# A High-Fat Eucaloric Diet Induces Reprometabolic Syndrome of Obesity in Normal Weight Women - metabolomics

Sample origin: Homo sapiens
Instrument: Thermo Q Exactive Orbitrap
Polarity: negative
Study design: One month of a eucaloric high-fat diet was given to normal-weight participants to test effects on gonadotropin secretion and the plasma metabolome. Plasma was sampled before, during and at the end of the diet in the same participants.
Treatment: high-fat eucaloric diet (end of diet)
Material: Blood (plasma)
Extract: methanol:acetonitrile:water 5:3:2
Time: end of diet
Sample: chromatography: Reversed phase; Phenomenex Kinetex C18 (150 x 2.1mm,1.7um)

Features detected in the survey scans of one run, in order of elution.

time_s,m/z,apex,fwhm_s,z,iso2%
197,362.286,7.7e4,2,-,-
197,77.013,1.5e5,71,-,-
197,140.939,1.3e5,19,-,-
197,220.084,9.2e4,3,-,-
198,295.265,9.4e4,1,-,-
198,583.257,1.5e5,2,-,-
198,201.957,7.8e4,6,-,-
198,657.335,7.6e4,2,-,-
198,248.080,7.3e4,2,-,-
199,100.039,2.0e5,21,-,-
199,84.008,3.4e5,65,-,-
199,85.003,3.0e5,45,-,-
199,151.070,9.7e4,5,-,-
199,273.111,8.1e4,3,-,-
199,117.931,5.7e4,3,-,-
199,320.138,1.4e5,30,-,-
199,200.077,1.0e5,8,-,-
199,190.036,1.0e5,2,-,-
199,110.023,9.8e4,18,-,-
199,202.037,9.5e4,2,-,-
199,238.093,9.1e4,5,-,-
199,163.098,8.8e4,14,-,-
199,259.095,8.6e4,8,-,-
199,92.013,8.0e4,4,-,-
200,116.923,3.4e5,4,-,-
200,128.024,1.5e5,43,-,-
200,87.007,1.0e5,21,-,-
200,779.570,1.0e5,2,-,-
200,112.014,9.7e4,5,-,-
200,105.019,9.3e4,8,-,-
200,657.335,7.0e4,3,-,-
201,107.011,1.6e5,3,-,-
201,103.016,1.4e5,3,-,-
201,702.598,1.1e5,6,-,-
201,109.998,1.0e5,8,-,-
201,776.560,8.6e4,3,-,-
201,174.030,7.3e4,3,-,-
201,774.541,6.6e4,3,-,-
201,99.990,6.3e4,3,-,-
201,785.671,7.3e4,3,-,-
201,453.271,6.7e4,3,-,-
201,96.008,2.9e5,29,-,-
201,161.010,1.4e5,5,-,-
201,100.003,1.0e5,8,-,-
201,148.034,8.6e4,6,-,-
202,139.014,9.8e4,6,-,-
202,148.025,8.9e4,6,-,-
202,96.044,7.7e4,8,-,-
202,153.030,7.3e4,3,-,-
202,201.052,9.2e4,6,-,-
202,117.932,7.6e4,3,-,-
202,172.026,1.7e5,6,-,-
202,197.046,1.2e5,3,-,-
202,194.048,9.5e4,2,-,-
202,256.132,8.3e4,3,-,-
203,101.034,8.1e4,7,-,-
204,250.085,3.1e5,24,-,-
204,116.924,2.6e5,2,-,-
204,172.051,1.7e5,11,-,-
204,205.966,1.2e5,10,-,-
204,211.081,1.1e5,7,-,-
204,238.110,1.0e5,2,-,-
204,192.088,1.0e5,10,-,-
204,254.080,1.0e5,28,-,-
204,220.084,7.6e4,3,-,-
204,139.061,7.3e4,4,-,-
204,330.123,7.3e4,3,-,-
204,203.057,1.8e5,71,-,-
204,84.021,1.4e5,15,-,-
204,66.016,7.6e4,3,-,-
204,304.132,7.3e4,3,-,-
204,495.406,1.5e5,2,-,-
204,180.033,1.5e5,4,-,-
205,309.122,1.0e5,22,-,-
206,128.009,1.3e5,29,-,-
206,158.059,9.9e4,4,-,-
206,212.077,8.4e4,9,-,-
207,344.138,1.1e5,15,-,-
207,140.985,8.8e4,5,-,-
207,379.252,3.6e5,3,1,-
207,351.252,1.8e5,3,-,-
207,183.030,9.8e4,4,-,-
207,147.074,9.3e4,6,-,-
207,176.065,7.5e4,5,-,-
207,129.054,6.5e4,3,-,-
207,256.095,1.5e5,4,-,-
207,106.011,1.4e5,3,-,-
207,296.127,1.1e5,24,-,-
207,189.097,9.1e4,5,-,-
207,162.054,8.9e4,7,-,-
207,92.013,8.7e4,9,-,-
207,228.108,8.7e4,4,-,-
207,308.138,8.7e4,3,-,-
207,213.097,8.1e4,2,-,-
207,175.073,7.5e4,4,-,-
207,215.057,7.5e4,3,-,-
207,334.154,7.3e4,4,-,-
208,180.033,1.6e5,9,-,-
208,318.122,1.3e5,23,-,-
208,106.047,9.5e4,4,-,-
208,83.026,9.0e4,3,-,-
208,774.540,7.3e4,3,-,-
208,217.120,7.0e4,3,-,-
208,159.050,1.2e5,38,-,-
208,103.016,1.1e5,4,-,-
208,284.127,9.9e4,23,-,-
208,140.939,9.7e4,5,-,-
208,220.084,7.7e4,5,-,-
208,330.122,7.1e4,4,-,-
209,185.066,1.4e5,37,-,-
209,238.093,9.2e4,19,-,-
209,299.099,7.3e4,5,-,-
209,123.038,1.6e5,46,-,-
209,147.055,8.9e4,22,-,-
209,154.025,8.6e4,4,-,-
209,403.325,8.2e4,2,-,-
209,702.597,7.5e4,2,-,-
209,700.529,7.1e4,3,-,-
210,66.016,9.1e4,7,-,-
210,137.071,8.5e4,15,-,-
210,346.154,8.5e4,6,-,-
211,106.047,9.2e4,3,-,-
211,150.049,6.6e4,5,-,-
211,158.059,6.2e4,2,-,-
211,111.038,6.1e4,2,-,-
211,106.051,1.4e5,8,-,-
211,417.341,9.0e4,9,-,-
211,139.061,7.9e4,6,-,-
211,671.351,6.5e4,2,-,-
212,107.046,9.7e4,3,-,-
212,83.026,9.5e4,3,-,-
212,76.986,8.4e4,11,-,-
212,200.057,3.7e5,53,-,-
212,158.035,3.0e5,24,-,-
212,168.031,2.6e5,2,-,-
212,177.041,2.5e5,16,-,-
212,209.058,2.3e5,17,-,-
212,212.057,2.1e5,15,-,-
212,162.030,2.0e5,28,-,-
212,157.015,1.8e5,11,-,-
212,183.030,1.7e5,11,-,-
212,239.069,1.6e5,15,-,-
212,140.024,1.6e5,15,-,-
212,176.046,1.5e5,52,-,-
212,131.011,1.4e5,10,-,-
212,216.052,1.3e5,21,-,-
212,194.046,1.0e5,7,-,-
212,207.042,9.9e4,3,-,-
212,238.110,8.8e4,7,-,-
212,285.083,8.5e4,10,-,-
212,169.039,7.9e4,2,-,-
212,688.582,7.6e4,5,-,-
212,153.030,6.8e4,4,-,-
212,135.062,6.6e4,4,-,-
213,184.026,2.0e5,4,-,-
213,159.999,1.5e5,19,-,-
213,160.014,1.1e5,12,-,-
213,148.087,6.9e4,5,-,-
213,199.037,1.1e5,4,-,-
213,129.019,9.6e4,12,-,-
213,188.021,8.1e4,5,-,-
213,403.325,6.3e4,3,-,-
213,109.022,9.8e4,7,-,-
213,179.020,8.7e4,7,-,-
213,702.598,7.7e4,3,-,-
214,128.012,6.9e4,3,-,-
214,121.003,1.6e5,32,-,-
214,534.355,1.0e5,9,-,-
214,700.529,8.0e4,3,-,-
214,102.008,3.5e5,3,-,-
214,106.028,1.4e5,10,-,-
214,106.047,1.1e5,4,-,-
214,105.019,1.1e5,20,-,-
214,109.014,9.8e4,11,-,-
214,280.095,9.6e4,13,-,-
214,743.544,7.0e4,5,-,-
214,96.044,7.8e4,3,-,-
214,176.065,7.6e4,7,-,-
215,72.992,1.7e5,45,-,-
215,147.038,8.8e4,2,-,-
215,346.154,8.0e4,9,-,-
215,213.097,7.6e4,3,-,-
215,129.032,8.9e4,6,-,-
216,317.127,1.7e5,7,-,-
216,190.109,1.1e5,3,-,-
216,179.093,1.1e5,23,-,-
216,294.111,1.1e5,14,-,-
216,163.098,9.8e4,4,-,-
216,211.081,8.3e4,12,-,-
216,238.110,8.3e4,2,-,-
216,152.082,8.3e4,13,-,-
216,160.937,7.0e4,2,-,-
216,121.998,2.5e5,8,-,-
216,227.068,2.1e5,20,-,-
216,117.027,1.5e5,46,-,-
216,83.000,9.9e4,23,-,-
216,242.080,6.3e4,2,-,-
216,148.087,6.3e4,2,-,-
216,136.014,3.7e5,14,-,-
216,109.003,3.2e5,12,-,-
